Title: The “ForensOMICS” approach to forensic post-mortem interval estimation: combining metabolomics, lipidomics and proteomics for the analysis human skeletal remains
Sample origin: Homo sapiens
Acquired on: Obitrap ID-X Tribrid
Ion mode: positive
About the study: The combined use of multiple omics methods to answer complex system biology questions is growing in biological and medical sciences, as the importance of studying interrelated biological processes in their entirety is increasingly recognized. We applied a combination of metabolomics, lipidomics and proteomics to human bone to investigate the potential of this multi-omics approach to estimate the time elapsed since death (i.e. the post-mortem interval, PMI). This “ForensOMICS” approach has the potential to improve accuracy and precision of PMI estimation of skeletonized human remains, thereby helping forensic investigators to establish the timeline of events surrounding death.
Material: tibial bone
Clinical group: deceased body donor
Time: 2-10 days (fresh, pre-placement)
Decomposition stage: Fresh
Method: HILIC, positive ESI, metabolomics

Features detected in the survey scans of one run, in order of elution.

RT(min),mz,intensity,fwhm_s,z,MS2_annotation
0.21,126.054,6.3e5,7,-,C6H8NO2+
0.26,126.054,8.8e5,16,-,C6H8NO2+
0.74,126.054,7.1e5,9,-,C6H8NO2+
0.88,144.982,3.7e5,15,1,
0.98,126.054,7.2e5,3,-,C6H8NO2+
1.16,126.054,7.1e5,10,-,C6H8NO2+
1.21,126.054,5.5e5,7,-,C6H8NO2+
1.40,126.054,5.9e5,11,-,C6H8NO2+
1.60,684.200,1.0e6,5,1,
1.60,750.404,6.9e5,4,1,
1.60,758.219,4.2e5,5,1,
1.62,173.462,3.9e5,6,-,
1.63,708.509,1.5e7,6,1,
1.63,680.478,1.3e7,6,1,
1.63,663.451,1.1e7,6,1,
1.63,610.182,2.4e6,4,1,
1.63,536.163,2.2e6,5,1,
1.63,685.433,5.7e5,5,-,
1.64,721.504,9.8e6,4,1,
1.64,647.457,1.4e6,5,1,
1.64,471.104,7.4e5,3,1,
1.68,538.466,2.1e6,5,1,
1.68,494.440,1.9e6,4,1,
1.68,415.042,1.4e6,6,1,
1.68,654.549,1.3e6,5,1,
1.68,610.523,1.2e6,5,1,
1.68,698.575,1.1e6,5,1,
1.68,742.601,1.1e6,5,1,
1.68,450.414,1.0e6,5,1,
1.68,566.497,8.3e5,5,1,
1.68,433.388,7.7e5,4,1,
1.68,786.627,7.1e5,5,-,
1.68,668.565,6.1e5,6,1,
1.68,712.591,5.9e5,6,1,
1.68,800.643,5.8e5,6,1,
1.68,756.617,5.5e5,6,1,
1.68,674.460,4.5e5,4,1,
1.68,624.539,4.4e5,7,1,
1.68,522.471,4.1e5,4,1,
1.68,814.621,3.9e5,6,1,
1.68,830.654,3.7e5,6,1,
1.68,361.221,3.7e5,5,-,
1.71,508.455,2.0e6,6,-,
1.71,582.492,1.9e6,6,1,
1.71,626.518,1.4e6,6,1,
1.71,688.497,1.4e6,5,1,
1.71,375.346,1.1e6,6,1,
1.71,464.429,1.1e6,6,1,
1.71,419.372,9.5e5,6,-,
1.71,670.544,9.3e5,6,1,
1.71,358.979,8.1e5,3,-,
1.71,392.373,7.2e5,6,1,
1.71,361.330,6.9e5,5,1,
1.71,714.512,6.9e5,5,1,
1.71,420.404,6.0e5,5,1,
1.71,544.419,5.3e5,5,1,
1.71,485.380,5.0e5,5,1,
1.71,360.977,4.8e5,3,-,
1.71,405.356,4.3e5,5,-,
1.71,693.452,3.8e5,5,1,
1.71,403.377,3.6e5,6,1,
1.72,543.341,4.2e6,5,1,
1.72,436.398,1.3e6,6,1,
1.72,338.340,9.4e5,5,1,FA 22:1 amide; C22H43NO [M+H]+
1.72,466.409,7.4e5,6,1,
1.72,173.459,5.9e5,5,-,
1.72,422.383,5.7e5,6,1,
1.72,440.266,5.5e5,3,1,
1.72,592.432,4.3e5,7,-,
1.72,529.406,4.2e5,5,1,
1.72,674.481,4.0e5,6,1,
1.72,441.354,3.8e5,4,-,
1.73,485.288,7.1e6,5,1,C29H41O6+
1.73,502.315,6.4e6,5,1,C29H44NO6+
1.73,552.481,2.6e6,5,1,
1.73,480.424,1.8e6,6,1,
1.73,267.171,1.5e6,5,1,
1.73,651.471,1.4e6,5,1,
1.73,510.435,6.9e5,5,1,
1.73,509.459,5.8e5,6,1,
1.73,714.570,5.1e5,6,1,
1.73,669.482,5.1e5,6,1,
1.73,548.406,4.4e5,5,2,
1.73,686.481,4.4e5,5,1,
1.73,660.466,4.3e5,6,1,
1.73,211.108,4.0e5,5,-,
1.73,378.357,3.8e5,7,-,
1.73,391.341,3.6e5,5,-,
1.74,596.507,3.7e6,6,1,
1.74,530.346,2.6e6,6,1,
1.74,524.450,2.4e6,6,1,
1.74,614.445,5.0e5,8,2,
1.74,408.367,4.9e5,6,1,
1.74,570.419,4.6e5,8,2,
1.74,554.460,4.3e5,6,-,
1.74,592.934,3.7e5,7,-,
1.75,684.559,5.7e6,6,1,
1.75,640.534,4.9e6,6,1,
1.75,568.476,3.0e6,6,1,
1.75,350.325,1.1e6,5,1,
1.75,452.393,7.2e5,6,1,
1.76,438.378,2.8e6,6,1,
1.76,394.352,2.1e6,5,1,
1.76,333.299,1.7e6,5,1,
1.76,377.325,1.4e6,4,1,
1.76,319.283,9.3e5,5,1,
1.76,380.336,8.3e5,5,1,
1.76,496.419,7.2e5,6,1,
1.76,363.309,6.2e5,5,1,
1.76,305.267,5.8e5,5,-,
1.76,151.096,5.5e5,6,-,
1.76,636.458,5.0e5,6,2,
1.76,157.049,4.3e5,5,-,
1.76,203.091,3.9e5,4,-,
1.76,336.325,3.7e5,5,-,
1.77,126.054,6.7e5,21,-,C6H8NO2+
1.78,277.127,4.6e5,4,-,
1.78,312.219,4.3e5,3,-,
1.78,328.320,4.2e5,5,-,
1.79,772.612,9.6e6,5,1,
1.79,816.638,9.4e6,7,1,
1.79,728.586,7.4e6,5,1,
1.79,656.528,4.9e6,5,1,
1.79,612.502,3.5e6,6,1,
1.79,482.404,3.4e6,5,1,
1.79,468.388,1.8e6,4,1,
1.79,424.362,1.5e6,5,-,
1.79,291.252,8.6e5,5,1,
1.79,307.247,8.0e5,5,1,
1.79,540.445,6.9e5,5,1,
1.79,672.408,6.7e5,3,1,
1.79,686.566,6.0e5,6,-,
1.79,301.215,5.4e5,4,-,
1.79,628.382,5.1e5,5,1,
1.79,658.472,4.9e5,5,2,
1.79,628.497,4.5e5,4,1,
1.80,744.581,6.1e6,6,1,
1.80,700.554,5.7e6,5,1,
1.80,526.429,3.8e6,4,1,
1.80,570.455,3.0e6,4,1,
1.80,295.226,2.0e6,9,1,C18H31O3+
1.80,512.414,1.8e6,4,1,
1.80,556.440,1.5e6,6,1,
1.80,277.215,1.3e6,8,-,C18H29O2+
1.80,284.188,1.2e6,3,1,
1.80,330.263,9.5e5,6,1,C18H36NO4+
1.80,716.434,8.5e5,6,1,
1.80,790.613,7.3e5,3,1,
1.80,279.231,7.0e5,5,1,
1.80,293.210,6.8e5,6,-,C18H29O3+
1.80,584.471,6.2e5,5,1,
1.80,249.205,6.1e5,6,-,
1.80,300.288,5.4e5,5,-,Palmitoylethanolamide; C18H37NO2 [M+H]+
1.80,311.220,5.1e5,7,-,C18H31O4+
1.80,724.510,4.7e5,4,2,
1.80,908.549,4.3e5,3,1,
1.80,680.986,4.1e5,5,-,
1.80,666.468,4.1e5,3,-,
1.83,293.195,4.2e5,6,-,
1.84,297.241,4.0e5,10,-,
1.86,615.453,2.6e7,3,2,
1.86,637.466,2.3e7,3,2,
1.86,505.388,2.1e7,7,2,
1.86,659.479,1.9e7,3,2,
1.86,904.689,1.7e7,6,1,
1.86,948.716,1.7e7,2,1,
1.86,681.492,1.4e7,4,2,
1.86,992.742,1.2e7,3,1,
1.86,860.663,1.2e7,7,1,
1.86,876.658,1.1e7,3,1,
1.86,832.632,1.0e7,3,1,
1.86,483.375,9.7e6,6,2,
1.86,920.684,8.7e6,3,1,
1.86,788.606,7.9e6,6,1,
1.86,395.362,3.2e6,4,1,
1.86,344.224,2.7e6,3,1,
1.86,658.507,2.5e6,4,1,
1.86,614.481,2.4e6,6,1,
1.86,594.944,1.9e6,3,-,
1.86,600.466,1.4e6,6,-,
1.86,358.240,1.4e6,4,1,
1.86,702.534,1.3e6,4,1,
1.86,804.486,1.3e6,3,1,
1.86,966.717,1.1e6,7,-,
1.86,760.461,1.0e6,6,1,
1.86,644.492,1.0e6,4,1,
1.86,558.916,8.5e5,3,-,
1.86,848.512,7.9e5,4,1,
1.86,746.559,7.7e5,5,1,
1.86,336.310,7.4e5,4,-,
1.86,474.862,7.0e5,7,2,
1.86,936.564,6.5e5,2,1,
1.86,453.415,6.3e5,3,-,
1.86,892.538,6.2e5,6,1,
1.86,688.518,6.2e5,6,1,
1.86,732.545,5.9e5,2,-,
1.86,670.415,5.8e5,2,-,
1.86,612.372,5.0e5,6,-,
1.86,335.219,4.5e5,7,-,
1.86,319.225,4.5e5,4,-,
